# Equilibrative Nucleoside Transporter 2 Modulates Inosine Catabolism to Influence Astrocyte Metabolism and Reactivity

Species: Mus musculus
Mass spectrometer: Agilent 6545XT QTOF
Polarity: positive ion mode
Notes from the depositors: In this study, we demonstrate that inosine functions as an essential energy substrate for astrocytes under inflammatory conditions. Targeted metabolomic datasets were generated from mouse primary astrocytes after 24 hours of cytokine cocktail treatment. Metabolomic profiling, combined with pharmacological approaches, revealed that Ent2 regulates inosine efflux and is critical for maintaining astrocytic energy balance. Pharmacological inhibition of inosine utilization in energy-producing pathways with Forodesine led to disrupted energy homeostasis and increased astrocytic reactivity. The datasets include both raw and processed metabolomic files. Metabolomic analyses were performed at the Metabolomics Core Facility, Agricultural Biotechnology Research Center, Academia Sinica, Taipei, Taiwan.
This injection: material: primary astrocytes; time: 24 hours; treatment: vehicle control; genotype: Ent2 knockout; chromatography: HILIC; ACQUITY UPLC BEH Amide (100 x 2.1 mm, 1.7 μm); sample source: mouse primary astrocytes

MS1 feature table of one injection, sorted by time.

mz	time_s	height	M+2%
250.987	502	3.9e2	-
128.070	503	2.6e2	-
156.148	503	3.0e2	-
125.071	503	2.5e2	-
109.101	505	4.0e2	-
128.125	506	4.0e2	-
116.071	506	3.4e2	-
137.096	507	3.6e2	-
128.070	508	3.1e2	-
304.898	508	2.9e2	-
206.152	509	2.5e2	-
156.961	509	3.9e2	-
763.405	509	3.6e2	-
127.074	510	3.8e2	-
153.091	510	3.2e2	-
763.246	511	3.0e2	-
107.086	512	3.2e2	-
901.927	513	6.9e2	-
111.080	513	4.7e2	-
992.219	513	6.7e2	-
763.479	513	3.9e2	-
113.112	514	3.1e2	-
124.077	514	2.9e2	-
156.147	514	2.8e2	-
992.418	514	4.5e2	-
991.819	514	3.9e2	-
123.117	514	2.7e2	-
902.294	515	3.4e2	-
195.138	515	2.8e2	-
165.054	515	2.7e2	-
156.961	516	4.6e2	-
826.769	516	3.6e2	-
130.159	516	4.0e2	-
153.091	516	3.3e2	-
375.097	516	3.0e2	-
123.055	516	3.0e2	-
708.948	517	4.5e2	-
992.320	517	4.3e2	-
152.070	517	3.1e2	-
125.071	517	3.0e2	-
100.075	517	2.3e2	-
222.112	518	7.3e2	-
59.060	518	6.5e2	-
132.076	518	4.3e2	-
901.745	518	5.3e2	-
116.071	518	3.7e2	-
129.102	520	2.4e2	-
763.402	522	5.3e2	-
827.101	522	3.4e2	-
320.873	522	2.9e2	-
826.934	522	5.1e2	-
826.852	522	4.7e2	-
708.872	522	4.2e2	-
139.075	523	4.1e2	-
82.998	523	3.2e2	-
172.181	523	2.9e2	-
113.111	523	2.9e2	-
827.021	524	4.5e2	-
421.328	524	2.8e2	-
763.247	525	5.2e2	-
763.324	525	4.8e2	-
169.085	525	4.5e2	-
826.853	526	4.1e2	-
708.943	526	3.3e2	-
100.075	526	2.6e2	-
992.421	527	3.5e2	-
156.961	528	2.8e2	-
109.064	530	4.2e2	-
79.054	530	3.2e2	-
128.070	530	2.8e2	-
101.060	531	5.1e2	-
82.997	532	3.5e2	-
827.018	532	3.5e2	-
153.091	532	3.3e2	-
902.110	532	7.1e2	-
205.035	532	3.8e2	-
130.159	534	3.6e2	-
901.837	534	6.1e2	-
901.748	534	4.0e2	-
375.097	534	3.8e2	-
202.179	535	4.8e2	-
827.099	535	3.3e2	-
116.071	535	3.3e2	-
105.103	536	4.1e2	-
139.075	536	2.9e2	-
686.282	537	7.7e2	-
261.191	537	3.6e2	-
79.054	537	3.2e2	-
707.261	537	6.3e2	-
157.134	537	3.2e2	-
114.091	537	3.2e2	-
174.160	538	1.4e3	-
902.291	538	3.9e2	-
991.819	538	3.7e2	-
992.020	538	6.6e2	-
902.019	538	6.3e2	-
99.099	538	3.5e2	-
122.096	538	2.5e2	-
127.075	539	3.7e2	-
344.145	540	8.8e2	-
275.207	541	1.2e3	-
263.145	541	9.7e2	-
112.076	541	2.8e2	-
137.097	541	3.6e2	-
992.120	542	5.5e2	-
91.054	542	5.0e2	-
763.251	542	3.9e2	-
82.998	543	2.9e2	-
125.071	543	2.7e2	-
991.919	543	5.7e2	-
109.064	543	3.7e2	-
155.069	543	3.0e2	-
400.648	543	7.6e2	-
177.094	543	3.9e2	-
124.076	544	2.3e2	-
147.169	545	4.9e2	-
116.071	546	3.1e2	-
195.138	547	2.8e2	-
1110.646	547	3.4e2	-
84.045	547	3.1e2	-
139.075	548	3.2e2	-
132.076	548	2.8e2	-
1112.912	551	3.7e2	-
1112.639	552	3.5e2	-
138.066	553	4.7e2	-
103.086	553	4.3e2	-
1110.550	553	3.0e2	-
1114.364	553	3.0e2	-
153.091	554	3.1e2	-
155.069	554	4.6e2	-
109.064	554	3.7e2	-
147.168	554	3.5e2	-
175.119	554	3.2e2	-
82.998	554	2.8e2	-
1112.737	555	3.4e2	-
551.327	555	6.0e2	-
991.917	555	3.9e2	-
992.221	555	3.3e2	-
127.075	557	3.3e2	-
281.048	557	7.1e2	-
116.071	557	3.3e2	-
252.163	558	1.1e3	-
128.070	558	3.2e2	-
100.076	558	2.9e2	-
1112.641	558	3.4e2	-
73.085	560	3.6e2	-
130.159	560	3.2e2	-
84.045	562	3.9e2	-
182.081	562	2.9e2	-
121.101	563	3.7e2	-
79.054	563	3.5e2	-
331.235	563	2.8e2	-
139.075	563	3.2e2	-
1112.459	563	2.9e2	-
138.951	564	2.8e2	-
107.086	564	3.8e2	-
156.961	565	4.7e2	-
1112.637	565	3.2e2	-
116.071	566	2.7e2	-
1110.645	566	3.9e2	-
175.119	566	3.3e2	-
411.673	567	5.8e2	-
153.091	567	3.3e2	-
147.169	568	3.0e2	-
182.081	568	2.9e2	-
330.232	568	1.5e3	-
138.066	569	4.2e2	-
84.045	569	3.1e2	-
130.159	570	2.9e2	-
155.070	571	3.1e2	-
112.077	572	2.7e2	-
132.076	573	3.7e2	-
91.054	574	6.1e2	-
122.096	574	3.4e2	-
147.168	575	2.9e2	-
100.075	576	3.5e2	-
130.159	577	2.7e2	-
152.070	580	2.7e2	-
153.138	580	3.5e2	-
116.071	581	2.9e2	-
139.076	581	2.7e2	-
138.951	582	2.7e2	-
183.102	583	2.7e2	-
137.097	584	3.7e2	-
320.873	584	3.0e2	-
205.035	587	4.2e2	-
413.264	587	3.0e2	-
127.075	588	3.6e2	-
109.064	588	3.5e2	-
84.045	589	3.4e2	-
184.073	590	4.2e2	-
156.961	590	4.5e2	-
155.069	590	3.8e2	-
130.142	590	3.0e2	-
250.986	590	3.0e2	-
183.101	591	2.6e2	-
153.091	592	3.4e2	-
73.085	592	2.4e2	-
153.138	593	3.8e2	-
107.086	593	3.0e2	-
